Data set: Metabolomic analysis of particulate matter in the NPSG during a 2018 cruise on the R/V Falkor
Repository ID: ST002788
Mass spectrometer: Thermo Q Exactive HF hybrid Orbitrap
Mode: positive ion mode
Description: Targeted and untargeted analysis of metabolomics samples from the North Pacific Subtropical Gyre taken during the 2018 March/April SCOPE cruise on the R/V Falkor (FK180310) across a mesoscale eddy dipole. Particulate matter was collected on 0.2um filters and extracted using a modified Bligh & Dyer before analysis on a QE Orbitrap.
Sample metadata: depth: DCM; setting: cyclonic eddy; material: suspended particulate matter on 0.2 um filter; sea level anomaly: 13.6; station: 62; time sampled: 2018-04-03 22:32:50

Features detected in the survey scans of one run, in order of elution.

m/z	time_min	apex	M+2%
279.159	10.83	3.3e4	-
106.066	10.83	3.2e4	-
184.105	10.85	4.3e4	-
237.113	10.85	4.0e4	-
244.191	10.85	3.9e4	-
232.191	10.85	3.8e4	-
390.249	10.85	3.8e4	-
272.186	10.85	3.3e4	-
357.191	10.85	3.1e4	-
259.009	10.86	4.2e4	-
88.051	10.86	3.5e4	-
291.029	10.86	3.5e4	-
252.083	10.88	6.6e4	-
71.050	10.88	3.9e4	-
161.133	10.88	3.8e4	-
244.155	10.89	7.9e4	-
167.154	10.89	4.4e4	-
179.997	10.89	3.9e4	-
85.029	10.89	3.7e4	-
152.082	10.89	3.5e4	-
295.191	10.89	3.4e4	-
240.123	10.89	3.2e4	-
275.149	10.91	4.1e4	-
378.249	10.91	3.6e4	-
122.105	10.91	3.3e4	-
348.239	10.91	3.3e4	-
308.207	10.92	4.6e4	-
104.908	10.92	3.2e4	-
97.102	10.92	3.2e4	-
410.239	10.94	3.6e4	-
304.212	10.94	3.3e4	-
289.165	10.94	3.3e4	-
153.103	10.94	3.2e4	-
172.116	10.94	3.2e4	-
418.160	10.95	1.3e5	-
102.128	10.95	4.4e4	-
222.149	10.95	3.6e4	-
183.113	10.95	3.5e4	-
360.238	10.95	3.3e4	-
190.957	10.95	3.2e4	-
142.123	10.95	2.8e4	-
182.045	10.97	1.5e5	-
371.187	10.97	8.9e4	-
272.150	10.97	4.2e4	-
376.197	10.97	3.5e4	-
417.126	10.97	3.2e4	-
354.099	10.99	3.1e4	-
256.264	10.99	2.7e4	-
377.146	11.00	1.3e5	-
207.138	11.00	4.0e4	-
318.155	11.00	3.7e4	-
329.159	11.00	2.9e4	-
271.117	11.02	4.7e4	-
237.112	11.02	3.5e4	-
87.056	11.02	3.3e4	-
140.079	11.02	3.2e4	-
175.083	11.03	3.6e4	-
84.056	11.05	4.9e4	-
198.009	11.05	4.5e4	-
228.160	11.05	3.5e4	-
189.076	11.05	3.0e4	-
162.076	11.06	5.6e4	-
134.045	11.13	1.5e5	-
244.119	11.13	3.5e4	-
259.154	11.13	3.3e4	-
197.081	11.13	3.1e4	-
212.137	11.13	3.1e4	-
142.002	11.14	4.3e4	-
357.191	11.14	4.0e4	-
175.112	11.14	3.8e4	-
310.186	11.14	2.9e4	-
147.081	11.14	2.8e4	-
176.092	11.16	3.0e4	-
317.160	11.17	3.7e4	-
272.186	11.17	3.6e4	-
337.205	11.17	3.3e4	-
289.165	11.17	3.1e4	-
207.138	11.19	3.9e4	-
318.155	11.19	3.5e4	-
225.124	11.19	3.4e4	-
159.065	11.19	3.2e4	-
330.191	11.19	3.0e4	-
157.029	11.20	5.9e4	-
259.009	11.20	3.6e4	-
408.260	11.20	3.1e4	-
98.995	11.22	3.8e4	-
271.008	11.22	3.6e4	-
341.104	11.22	3.5e4	-
138.100	11.22	3.5e4	-
112.040	11.22	3.2e4	-
295.191	11.22	2.8e4	-
230.175	11.22	2.8e4	-
396.971	11.27	3.7e4	-
188.092	11.27	3.6e4	-
274.202	11.27	2.9e4	-
437.997	11.27	2.8e4	-
397.973	11.28	3.2e4	-
83.086	11.28	3.2e4	-
100.087	11.28	3.1e4	-
226.144	11.28	2.9e4	-
226.108	11.30	3.5e4	-
272.186	11.30	3.2e4	-
94.546	11.33	1.7e5	-
240.998	11.34	4.1e4	-
125.020	11.34	3.1e4	-
299.186	11.34	2.9e4	-
89.060	11.36	3.6e4	-
167.143	11.37	4.4e4	-
159.117	11.37	3.2e4	-
227.092	11.39	4.2e4	-
146.129	11.39	3.7e4	-
142.086	11.39	3.4e4	-
177.055	11.39	3.1e4	-
176.092	11.39	2.8e4	-
118.035	11.40	1.1e5	-
95.050	11.40	8.6e4	-
138.100	11.40	3.9e4	-
225.124	11.40	3.2e4	-
237.112	11.40	3.2e4	-
142.123	11.40	2.7e4	-
184.074	11.42	6.6e4	-
96.958	11.42	5.2e4	-
222.149	11.42	3.9e4	-
318.155	11.42	3.9e4	-
143.055	11.42	3.8e4	-
131.082	11.42	3.6e4	-
220.155	11.42	3.5e4	-
256.264	11.42	3.3e4	-
272.970	11.44	9.6e4	-
143.030	11.44	6.2e4	-
232.191	11.44	3.7e4	-
286.165	11.44	3.2e4	-
413.988	11.47	5.1e4	-
357.191	11.47	4.0e4	-
152.082	11.47	3.5e4	-
62.983	11.47	3.3e4	-
153.102	11.48	4.4e4	-
337.205	11.48	3.8e4	-
271.117	11.48	3.2e4	-
376.197	11.48	3.1e4	-
116.119	11.48	3.1e4	-
240.998	11.48	2.9e4	-
98.097	11.48	2.9e4	-
310.311	11.50	3.0e4	-
354.099	11.51	3.9e4	-
244.191	11.51	3.2e4	-
117.103	11.51	2.8e4	-
227.082	11.53	8.9e4	-
226.048	11.53	4.2e4	-
138.028	11.53	4.1e4	-
267.062	11.54	3.2e4	-
101.080	11.54	2.7e4	-
335.190	11.56	3.8e4	-
360.238	11.56	3.4e4	-
277.200	11.56	3.4e4	-
223.057	11.57	3.8e4	-
275.149	11.57	3.7e4	-
187.144	11.59	5.5e4	-
105.954	11.59	3.4e4	-
226.108	11.59	3.1e4	-
331.175	11.59	3.0e4	-
272.186	11.59	3.0e4	-
137.133	11.60	3.3e4	-
244.118	11.60	3.2e4	-
183.113	11.60	2.7e4	-
273.170	11.63	3.2e4	-
94.546	11.65	1.6e5	-
130.967	11.67	4.0e4	-
140.082	11.67	3.7e4	-
85.029	11.68	3.1e4	-
397.973	11.68	2.8e4	-
270.012	11.68	2.8e4	-
173.031	11.70	7.9e4	-
346.186	11.70	3.2e4	-
188.092	11.70	2.9e4	-
348.238	11.70	2.9e4	-
264.181	11.73	4.0e4	-
112.062	11.73	4.0e4	-
318.155	11.73	3.9e4	-
336.326	11.73	3.3e4	-
167.118	11.73	3.2e4	-
236.150	11.76	3.6e4	-
84.045	11.76	3.6e4	-
249.185	11.77	4.8e4	-
244.118	11.77	3.7e4	-
83.086	11.77	3.5e4	-
184.097	11.77	3.2e4	-
117.091	11.77	3.2e4	-
221.118	11.77	3.2e4	-
122.105	11.77	2.9e4	-
329.196	11.79	2.9e4	-
157.980	11.80	3.1e4	-
93.041	11.82	4.4e4	-
138.055	11.82	3.3e4	-
161.133	11.82	3.0e4	-
411.990	11.83	9.6e4	-
103.051	11.83	3.9e4	-
139.087	11.83	3.8e4	-
114.956	11.83	3.8e4	-
373.094	11.85	4.0e4	-
